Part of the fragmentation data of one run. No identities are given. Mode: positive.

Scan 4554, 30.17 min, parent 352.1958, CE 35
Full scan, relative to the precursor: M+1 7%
vs (> 60 %) | 155.0292
s (25–60 %) | 144.9425, 334.1968
m (5–25 %) | 156.0347, 172.9377, 190.1105, 206.2305, 218.0722, 234.0805, 248.9279, 249.9854, 261.1390, 270.3010, 271.2443, 286.1336, 306.2332, 307.2382, 330.7639, 335.0970, 343.9800
w (≤ 5 %) | 246.7207, 310.1110

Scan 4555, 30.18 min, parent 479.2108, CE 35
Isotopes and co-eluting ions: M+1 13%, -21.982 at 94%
vs (> 60 %) | 461.0798
s (25–60 %) | 317.0753, 347.3456, 443.2329
m (5–25 %) | 195.0570, 281.1066, 294.1747, 303.1255, 308.3221, 314.1851, 338.1470, 339.4137, 343.1500, 345.3137, 349.3525, 393.3901, 417.3008, 436.2937, 444.2009, 462.2644, 466.9007, 470.8596

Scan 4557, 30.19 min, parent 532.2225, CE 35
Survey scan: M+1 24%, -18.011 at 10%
vs (> 60 %) | 334.9350, 353.0163
s (25–60 %) | 298.9700, 317.0257, 352.0713
m (5–25 %) | 173.1587, 249.0543, 305.0720, 315.1379, 349.1326, 370.4371, 378.1944, 384.9119, 414.1537, 459.2985, 478.3281, 488.2892, 496.2525, 496.9837, 513.9029, 523.6501
w (≤ 5 %) | 280.7824

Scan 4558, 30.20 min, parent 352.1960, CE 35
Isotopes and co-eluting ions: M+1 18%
vs (> 60 %) | 155.0522, 334.2006
m (5–25 %) | 127.0131, 145.0302, 172.9796, 189.2361, 219.0080, 249.9681, 256.0370, 269.1384, 285.6833, 291.0626, 294.1378, 300.8425, 302.7347, 306.0620, 316.0941, 323.9951, 335.1320, 338.0791, 343.0831
w (≤ 5 %) | 235.0486

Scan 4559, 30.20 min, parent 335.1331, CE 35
vs (> 60 %) | 173.0605, 316.9736
s (25–60 %) | 154.9108, 298.9922
m (5–25 %) | 126.8645, 136.9637, 138.0588, 190.9944, 263.0298, 281.0245, 289.1407, 326.0527
w (≤ 5 %) | 253.1805, 255.1476, 292.2082

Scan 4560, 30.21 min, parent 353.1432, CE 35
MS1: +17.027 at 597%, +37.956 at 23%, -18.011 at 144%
vs (> 60 %) | 335.1682
s (25–60 %) | 307.0707
m (5–25 %) | 109.0183, 156.0010, 172.9705, 188.9908, 219.0883, 241.2300, 252.0283, 259.0994, 277.0209, 278.2255, 281.8994, 286.6896, 304.7860, 306.0756, 307.6870, 310.3870, 317.2493, 318.3251, 336.0172
w (≤ 5 %) | 311.3851

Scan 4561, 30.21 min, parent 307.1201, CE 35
vs (> 60 %) | 289.2170
s (25–60 %) | 145.0417, 246.9955, 263.0605
m (5–25 %) | 100.9967, 156.0759, 156.9969, 157.9458, 178.8807, 197.0194, 202.9897, 204.0716, 206.2448, 215.1406, 219.1010, 227.8069, 229.2119, 232.9033, 245.2187, 251.1354, 261.0183, 270.9979

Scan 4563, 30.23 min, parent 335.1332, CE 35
vs (> 60 %) | 173.0560, 317.0496
s (25–60 %) | 137.0373, 155.0274
m (5–25 %) | 126.9456, 138.0344, 191.0316, 280.9925, 286.9412, 289.0421, 299.0510, 318.1104, 326.0734
w (≤ 5 %) | 244.9918, 307.2038

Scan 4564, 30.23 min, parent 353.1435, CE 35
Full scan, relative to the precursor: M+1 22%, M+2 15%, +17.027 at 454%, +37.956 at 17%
vs (> 60 %) | 335.1324
s (25–60 %) | 307.0465, 316.8521
m (5–25 %) | 131.1087, 150.9835, 179.1281, 191.0844, 217.1526, 231.9958, 241.0800, 260.9702, 273.2462, 285.2184, 311.7472, 322.0887, 323.1527, 329.6652, 336.0928
w (≤ 5 %) | 145.9825, 295.1525

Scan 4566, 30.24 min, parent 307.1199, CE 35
vs (> 60 %) | 289.1497
s (25–60 %) | 145.0005, 201.1248, 261.0562, 263.1575
m (5–25 %) | 132.1196, 156.1212, 168.0594, 175.1661, 183.0267, 189.2041, 199.1834, 204.8129, 218.8612, 233.2130, 245.1830, 247.2285, 249.0902, 259.1619, 270.8960, 284.7224, 292.2026

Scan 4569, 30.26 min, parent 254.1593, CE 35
vs (> 60 %) | 209.0033
m (5–25 %) | 236.0786

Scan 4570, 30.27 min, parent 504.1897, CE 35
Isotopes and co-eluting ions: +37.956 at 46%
vs (> 60 %) | 342.2276
w (≤ 5 %) | 195.0822

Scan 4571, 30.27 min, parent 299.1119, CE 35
vs (> 60 %) | 280.9840
s (25–60 %) | 137.0690
m (5–25 %) | 109.0276, 154.9294, 173.0469, 252.9258, 282.0328
w (≤ 5 %) | 126.8576, 235.0624

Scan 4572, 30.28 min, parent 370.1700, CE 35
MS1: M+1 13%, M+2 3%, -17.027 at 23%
vs (> 60 %) | 336.0822, 353.8393
s (25–60 %) | 299.9312, 335.2847
m (5–25 %) | 144.9743, 174.1885, 190.9479, 192.0592, 290.1472, 311.1513, 318.1422, 352.9432, 355.0423, 362.2073
w (≤ 5 %) | 154.8716, 176.8180, 316.0541

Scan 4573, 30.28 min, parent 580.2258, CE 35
vs (> 60 %) | 239.0947, 544.7866, 562.1747
s (25–60 %) | 397.4818
m (5–25 %) | 185.0367, 221.0576, 270.8662, 280.2283, 336.8842, 376.2287, 400.0187, 404.3879, 417.4542, 418.4473, 448.2302, 451.2732, 460.3020, 504.1121, 520.9725, 521.7679, 527.1770, 563.4818

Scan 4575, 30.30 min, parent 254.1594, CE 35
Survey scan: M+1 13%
vs (> 60 %) | 209.1070
m (5–25 %) | 236.1006

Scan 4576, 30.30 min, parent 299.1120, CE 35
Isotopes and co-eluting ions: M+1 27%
vs (> 60 %) | 281.0019
s (25–60 %) | 137.0084
m (5–25 %) | 108.9757, 126.8608, 153.0084, 154.9966, 171.0271, 173.0229, 252.9186, 263.1090

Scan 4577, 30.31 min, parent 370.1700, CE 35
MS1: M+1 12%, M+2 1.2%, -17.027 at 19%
vs (> 60 %) | 335.9254, 353.9281
s (25–60 %) | 299.8998, 353.0449
m (5–25 %) | 191.1564, 192.1582, 203.1671, 209.0572, 233.2755, 283.3145, 317.0011, 318.0344, 334.9228
w (≤ 5 %) | 250.1300

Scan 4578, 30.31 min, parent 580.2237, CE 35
vs (> 60 %) | 239.0272, 561.8294
s (25–60 %) | 544.8469, 562.7418
m (5–25 %) | 213.1767, 269.3124, 300.8896, 331.3046, 379.2162, 400.0861, 401.1134, 404.0055, 408.9084, 410.2179, 418.1094, 448.2396, 475.8384, 486.8668, 519.3531, 526.7509, 532.8723, 544.0932

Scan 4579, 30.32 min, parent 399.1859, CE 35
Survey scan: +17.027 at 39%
vs (> 60 %) | 237.0666, 381.2279
s (25–60 %) | 236.0841
m (5–25 %) | 189.1327, 319.3658, 335.0822, 362.1269, 363.1551, 382.2439, 389.9519
w (≤ 5 %) | 219.0591, 252.0845, 311.1165, 340.3282

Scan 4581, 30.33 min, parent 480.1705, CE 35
vs (> 60 %) | 426.8695
s (25–60 %) | 248.8629, 391.1005, 409.1303
m (5–25 %) | 147.0699, 178.9619, 196.9864, 300.1097, 314.9460, 318.1036, 324.8947, 333.1447, 408.4419, 425.4530, 426.1235, 444.1610, 444.8194, 462.1495
w (≤ 5 %) | 230.8643, 263.1393, 390.2081, 421.4044

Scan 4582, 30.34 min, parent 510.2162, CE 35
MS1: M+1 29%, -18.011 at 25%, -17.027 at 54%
vs (> 60 %) | 492.2542
s (25–60 %) | 348.2265
m (5–25 %) | 148.8787, 173.0854, 248.1409, 255.9475, 284.1872, 309.9866, 318.1042, 347.1874, 349.2689, 362.9908, 367.0804, 379.0185, 381.2557, 394.3647, 446.2371, 492.8862, 499.8087
w (≤ 5 %) | 330.0149, 378.3110, 465.5598

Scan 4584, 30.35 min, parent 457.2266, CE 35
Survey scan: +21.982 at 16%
vs (> 60 %) | 325.1085, 439.0687
m (5–25 %) | 145.0086, 163.0024, 209.2292, 239.1945, 260.2349, 277.1916, 295.2411, 320.8893, 328.3947, 338.7311, 344.1848, 398.2086, 413.4099, 414.4276, 421.9348, 440.1342
w (≤ 5 %) | 307.0666, 359.2413, 398.8327, 426.1943

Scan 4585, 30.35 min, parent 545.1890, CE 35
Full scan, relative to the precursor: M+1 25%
vs (> 60 %) | 319.2329, 501.2757
s (25–60 %) | 189.1005, 350.9483, 383.1500, 412.0656, 458.0795, 509.2233, 526.1076, 527.3331
m (5–25 %) | 201.1269, 254.1990, 363.7017, 367.9180, 369.1547, 407.9407, 413.3609, 439.4571, 470.1217, 483.0847, 491.0659, 499.1553

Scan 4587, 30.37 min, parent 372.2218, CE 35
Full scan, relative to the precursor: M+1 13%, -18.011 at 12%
vs (> 60 %) | 164.9739

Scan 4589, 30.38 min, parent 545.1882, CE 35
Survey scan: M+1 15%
vs (> 60 %) | 526.8540
s (25–60 %) | 189.1778, 319.1906, 364.8732, 369.3121, 501.1052, 526.0623
m (5–25 %) | 207.1297, 229.9272, 234.2531, 249.9214, 285.1988, 363.0865, 376.9797, 386.3489, 403.2363, 424.4414, 454.4332, 455.1921, 464.4164, 500.2554, 535.3573

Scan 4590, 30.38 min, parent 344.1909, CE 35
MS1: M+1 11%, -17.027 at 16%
vs (> 60 %) | 164.9834
s (25–60 %) | 326.7050
w (≤ 5 %) | 103.0258

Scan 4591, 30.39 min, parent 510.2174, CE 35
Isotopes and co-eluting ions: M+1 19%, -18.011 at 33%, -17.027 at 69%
vs (> 60 %) | 492.1613
s (25–60 %) | 349.2026
m (5–25 %) | 172.8314, 187.0857, 201.0175, 315.3716, 326.8119, 330.8956, 347.9787, 355.2473, 363.2068, 378.1126, 378.9109, 392.1232, 439.1844, 447.2218, 456.9715, 474.0441, 478.2546, 488.8215, 493.5845, 500.7004

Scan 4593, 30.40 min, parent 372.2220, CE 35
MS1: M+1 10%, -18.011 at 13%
vs (> 60 %) | 164.9575

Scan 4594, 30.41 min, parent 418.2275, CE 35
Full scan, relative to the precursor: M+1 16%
vs (> 60 %) | 239.1076
m (5–25 %) | 400.9938

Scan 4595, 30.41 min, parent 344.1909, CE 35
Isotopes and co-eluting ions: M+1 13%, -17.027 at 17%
vs (> 60 %) | 164.9816
m (5–25 %) | 326.1630, 326.9789
w (≤ 5 %) | 103.0011

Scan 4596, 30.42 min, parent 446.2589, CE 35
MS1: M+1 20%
vs (> 60 %) | 239.0956

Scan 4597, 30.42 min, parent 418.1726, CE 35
vs (> 60 %) | 239.1016
m (5–25 %) | 400.9630

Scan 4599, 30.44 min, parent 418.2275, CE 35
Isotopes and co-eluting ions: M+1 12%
vs (> 60 %) | 239.0636
m (5–25 %) | 401.0005

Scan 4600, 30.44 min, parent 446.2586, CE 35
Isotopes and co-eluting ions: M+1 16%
vs (> 60 %) | 239.0868

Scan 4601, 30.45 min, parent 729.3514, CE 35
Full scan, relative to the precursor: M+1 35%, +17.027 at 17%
vs (> 60 %) | 365.1629, 419.1586, 711.1797
s (25–60 %) | 347.1907, 348.3071, 528.3889, 581.0815
m (5–25 %) | 224.1272, 295.3430, 310.0527, 317.0656, 321.0188, 334.0626, 383.1945, 403.0433, 416.3354, 511.8185, 597.3240, 610.5446, 669.4784, 670.2934, 685.4529

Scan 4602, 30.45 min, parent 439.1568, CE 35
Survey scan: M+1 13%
vs (> 60 %) | 277.1758
s (25–60 %) | 421.3858
m (5–25 %) | 177.1190, 213.2691, 216.9040, 241.0262, 275.1063, 321.2349, 340.1291, 350.1782, 353.1346, 393.3037, 394.0880, 395.2399, 420.2230, 429.9607, 430.7674
w (≤ 5 %) | 227.9727, 311.2744, 348.2104, 392.3282

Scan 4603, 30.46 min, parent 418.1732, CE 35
vs (> 60 %) | 239.1750
m (5–25 %) | 400.9510

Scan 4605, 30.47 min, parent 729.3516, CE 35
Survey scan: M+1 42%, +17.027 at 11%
vs (> 60 %) | 364.9972
s (25–60 %) | 364.1069, 419.0717, 539.4261, 567.4871, 614.3890, 711.1642
m (5–25 %) | 279.0869, 286.9992, 320.3992, 347.0668, 359.2087, 406.7695, 467.2104, 478.9243, 543.3160, 548.6899, 573.9821, 668.1445, 669.2676, 675.4191, 692.8677

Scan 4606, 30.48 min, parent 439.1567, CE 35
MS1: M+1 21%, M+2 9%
vs (> 60 %) | 277.1732
s (25–60 %) | 421.2966
m (5–25 %) | 190.1286, 213.1435, 217.2164, 246.1064, 248.2247, 259.0632, 271.2235, 276.0655, 291.2018, 317.2922, 319.0329, 358.1867, 374.2171, 384.1630, 385.2115, 403.4387, 420.1374, 422.2496, 429.8239
w (≤ 5 %) | 430.7939

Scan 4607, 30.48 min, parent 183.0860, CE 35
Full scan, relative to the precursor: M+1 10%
vs (> 60 %) | 164.9862
s (25–60 %) | 147.0385
m (5–25 %) | 128.9456, 141.9038

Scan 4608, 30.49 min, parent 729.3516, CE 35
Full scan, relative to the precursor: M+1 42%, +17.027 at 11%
vs (> 60 %) | 712.5602
s (25–60 %) | 365.0580, 568.3270, 711.6527
m (5–25 %) | 242.0381, 289.0994, 290.0790, 325.9995, 365.8066, 389.1261, 419.1451, 419.9065, 451.9186, 455.9138, 464.4518, 482.5216, 501.5035, 566.1859, 580.0933, 587.5271, 685.9901, 713.4222

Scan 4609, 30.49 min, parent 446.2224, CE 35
vs (> 60 %) | 239.0962

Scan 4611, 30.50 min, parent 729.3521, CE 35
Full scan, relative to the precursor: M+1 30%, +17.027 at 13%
vs (> 60 %) | 347.0945, 366.1668, 567.8619, 588.2917
s (25–60 %) | 318.7634, 335.2440, 364.0285, 518.0682, 549.5695, 550.2445, 567.2310, 569.4050, 676.1671, 708.4833, 712.2584
m (5–25 %) | 420.2828, 471.0053, 527.3677, 619.4404, 624.9851, 655.2473, 659.9042

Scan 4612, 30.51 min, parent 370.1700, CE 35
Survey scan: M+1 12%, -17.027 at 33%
vs (> 60 %) | 334.7969, 352.1596
s (25–60 %) | 208.1843, 283.1580, 326.3752, 352.9041
m (5–25 %) | 149.0902, 190.0207, 191.1577, 206.1818, 207.2362, 219.0981, 221.1885, 230.0731, 265.1794, 280.0801, 285.0931, 289.3459, 290.1129, 297.1869, 299.0777, 361.3303

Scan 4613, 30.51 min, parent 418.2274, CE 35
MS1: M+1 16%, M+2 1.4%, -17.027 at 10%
vs (> 60 %) | 240.1300
s (25–60 %) | 239.0756
m (5–25 %) | 400.9777, 402.0006

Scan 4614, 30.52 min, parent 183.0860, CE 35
vs (> 60 %) | 164.9630
s (25–60 %) | 147.0179
m (5–25 %) | 128.9917, 141.8745

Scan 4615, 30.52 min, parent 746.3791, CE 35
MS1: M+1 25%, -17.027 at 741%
vs (> 60 %) | 260.9807
m (5–25 %) | 286.9641, 321.8116, 370.8200, 388.2701, 389.1843, 405.7012, 406.8516, 414.8809, 416.9948, 450.9108, 544.7748, 562.8478, 570.3569, 674.6295, 692.3694, 727.5853
w (≤ 5 %) | 310.9685, 434.4272, 710.7928

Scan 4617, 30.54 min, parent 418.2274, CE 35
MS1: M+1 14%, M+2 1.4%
vs (> 60 %) | 239.0821, 240.1366
m (5–25 %) | 359.0495, 401.8038
w (≤ 5 %) | 400.7275

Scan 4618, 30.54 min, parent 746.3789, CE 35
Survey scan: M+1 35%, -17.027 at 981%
vs (> 60 %) | 261.0479
m (5–25 %) | 287.1985, 311.0750, 389.0363, 406.9333, 414.5103, 450.8406, 728.8002
w (≤ 5 %) | 268.8301, 285.1929, 322.0270, 371.3000, 396.8989

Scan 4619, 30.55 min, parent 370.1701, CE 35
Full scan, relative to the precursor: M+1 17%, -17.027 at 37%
vs (> 60 %) | 334.7619
s (25–60 %) | 208.1839, 298.8824, 351.9907, 352.6677
m (5–25 %) | 142.9541, 146.9962, 150.0040, 158.1222, 190.0740, 201.0458, 207.1110, 243.2372, 281.1824, 285.1656, 297.0136, 310.2528, 316.9698, 324.2099, 326.3133, 327.3835, 328.0071

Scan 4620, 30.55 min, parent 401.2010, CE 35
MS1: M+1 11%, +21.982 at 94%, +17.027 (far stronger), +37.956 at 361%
vs (> 60 %) | 239.0592, 373.3406
s (25–60 %) | 219.1819, 234.1124, 288.1942, 290.9617, 319.6555, 330.0098, 336.8035, 355.4369, 383.1019
m (5–25 %) | 133.1113, 220.0823, 240.2628, 251.3147, 276.8265, 280.1918, 305.1561, 340.9336, 358.2177, 364.9701, 371.1229

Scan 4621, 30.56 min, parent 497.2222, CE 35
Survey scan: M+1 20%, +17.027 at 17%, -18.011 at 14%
vs (> 60 %) | 479.3082
m (5–25 %) | 334.9762, 365.0618, 437.1270, 461.2126, 480.3023
w (≤ 5 %) | 281.1622, 332.0815, 462.3276

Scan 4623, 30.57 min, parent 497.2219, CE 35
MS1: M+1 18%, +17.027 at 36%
vs (> 60 %) | 479.1279
s (25–60 %) | 461.1977
m (5–25 %) | 311.3097, 335.3117, 365.3945, 439.0251, 443.0939, 467.2649, 480.2151, 487.7631, 488.4243
w (≤ 5 %) | 184.8992, 350.2562, 415.2776

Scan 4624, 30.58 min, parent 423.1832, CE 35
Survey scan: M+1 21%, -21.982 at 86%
vs (> 60 %) | 261.1179

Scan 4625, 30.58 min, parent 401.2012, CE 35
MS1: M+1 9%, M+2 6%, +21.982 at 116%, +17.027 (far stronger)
vs (> 60 %) | 299.3229, 314.1779, 315.1852, 320.2076
s (25–60 %) | 258.9593, 274.8737, 339.3101, 356.8927, 385.0612
m (5–25 %) | 151.0001, 290.3316, 297.0005, 330.1544, 340.9753, 342.3665, 343.9619, 383.0944, 384.2578, 393.1750

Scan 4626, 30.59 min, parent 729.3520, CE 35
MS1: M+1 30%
vs (> 60 %) | 367.1390, 512.3533, 566.7910, 714.3777
s (25–60 %) | 421.1907, 470.9432, 529.3055, 664.8578, 701.4603, 713.2829
m (5–25 %) | 370.3268, 464.3609, 556.2275, 687.0761

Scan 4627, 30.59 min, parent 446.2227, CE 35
vs (> 60 %) | 239.1053

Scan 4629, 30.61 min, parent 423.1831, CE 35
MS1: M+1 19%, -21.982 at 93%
vs (> 60 %) | 261.1258

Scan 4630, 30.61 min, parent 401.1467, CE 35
vs (> 60 %) | 251.0549, 330.1785, 355.3299, 379.2756, 382.4259
s (25–60 %) | 219.1053, 221.1338, 365.1226
m (5–25 %) | 198.0757, 225.2590, 257.8824, 288.9187, 294.9596, 301.2043, 343.0777, 383.0993

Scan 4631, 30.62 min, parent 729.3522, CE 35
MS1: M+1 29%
vs (> 60 %) | 568.9727
s (25–60 %) | 420.8207, 682.1614, 713.4560
m (5–25 %) | 219.0560, 321.3730, 366.9231, 408.3190, 425.3151, 435.2750, 446.1605, 494.9039, 567.2435, 602.3619, 712.5143

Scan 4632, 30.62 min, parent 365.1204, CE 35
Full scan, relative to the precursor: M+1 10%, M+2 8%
vs (> 60 %) | 347.0315
s (25–60 %) | 218.2645, 251.0541, 304.0814
m (5–25 %) | 162.8537, 183.0493, 185.0133, 200.9758, 301.3189, 329.0384, 338.1157

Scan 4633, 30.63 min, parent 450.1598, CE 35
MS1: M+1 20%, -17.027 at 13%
vs (> 60 %) | 301.0681, 319.2086, 404.2604, 432.2981
s (25–60 %) | 241.1219, 258.1756, 258.9719, 270.9040, 294.8479, 303.2264, 318.0614, 379.2662
m (5–25 %) | 239.2288, 240.0287, 242.3032, 268.0975, 270.1032, 312.0223, 327.3169, 360.1219, 414.0799, 433.1033

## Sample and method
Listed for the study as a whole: Petroselinum crispum, blank sample
Acquired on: LTQ-FT (Thermo Fisher Scientific)
Run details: cultivar: Paramount; tissue: shoot; organism: Petroselinum crispum; treatment: greenhouse grown, 34S labeled
Project: LC-MS analysis of parsley
